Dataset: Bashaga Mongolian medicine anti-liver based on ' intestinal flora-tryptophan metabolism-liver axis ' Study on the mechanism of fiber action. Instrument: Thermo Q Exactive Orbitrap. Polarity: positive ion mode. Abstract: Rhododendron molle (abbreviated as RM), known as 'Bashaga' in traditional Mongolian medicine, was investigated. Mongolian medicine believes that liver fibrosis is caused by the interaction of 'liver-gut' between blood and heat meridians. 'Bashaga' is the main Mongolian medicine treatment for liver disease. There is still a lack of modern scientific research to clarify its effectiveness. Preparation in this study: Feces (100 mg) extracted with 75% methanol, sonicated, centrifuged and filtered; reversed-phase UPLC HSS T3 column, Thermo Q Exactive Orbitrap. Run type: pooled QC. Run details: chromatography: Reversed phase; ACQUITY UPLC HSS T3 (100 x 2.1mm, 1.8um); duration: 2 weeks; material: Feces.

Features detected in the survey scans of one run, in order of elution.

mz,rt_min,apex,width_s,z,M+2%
277.180,5.20,6.6e5,15,-,-
437.302,5.20,6.4e5,9,-,-
598.337,5.20,4.8e5,11,-,-
244.227,5.20,2.8e5,9,-,-
394.295,5.20,2.7e5,9,-,-
473.289,5.20,2.5e5,17,-,-
220.154,5.20,2.2e5,15,-,-
351.253,5.20,1.7e5,20,-,-
471.347,5.23,2.4e6,9,1,-
167.013,5.23,1.4e6,87,-,-
389.269,5.23,9.3e5,13,1,-
327.268,5.23,4.0e5,7,-,-
445.295,5.23,3.8e5,11,-,-
415.320,5.23,3.7e5,13,-,-
291.196,5.23,2.4e5,11,-,-
531.366,5.23,2.4e5,13,-,-
417.336,5.23,1.9e5,20,-,-
317.210,5.23,1.7e5,20,-,-
531.329,5.23,1.6e5,11,-,-
623.246,5.23,1.6e5,9,-,-
265.180,5.23,1.5e5,28,-,-
385.274,5.23,1.5e5,37,-,-
175.148,5.27,1.7e6,9,1,-
135.117,5.27,1.5e6,9,-,-
243.211,5.27,1.5e6,9,1,-
321.258,5.27,1.5e6,9,1,-
247.169,5.27,1.4e6,9,-,-
118.065,5.27,1.3e6,9,-,-
207.138,5.27,1.2e6,9,-,-
215.180,5.27,1.2e6,9,-,-
189.164,5.27,1.1e6,9,1,-
426.233,5.27,8.9e5,9,-,-
203.180,5.27,8.7e5,11,-,-
147.117,5.27,8.3e5,9,-,-
488.245,5.27,8.0e5,7,-,-
133.101,5.27,7.6e5,9,-,-
229.195,5.27,7.4e5,11,-,-
195.138,5.27,7.3e5,9,-,-
289.216,5.27,7.1e5,9,-,-
261.185,5.27,7.1e5,11,-,-
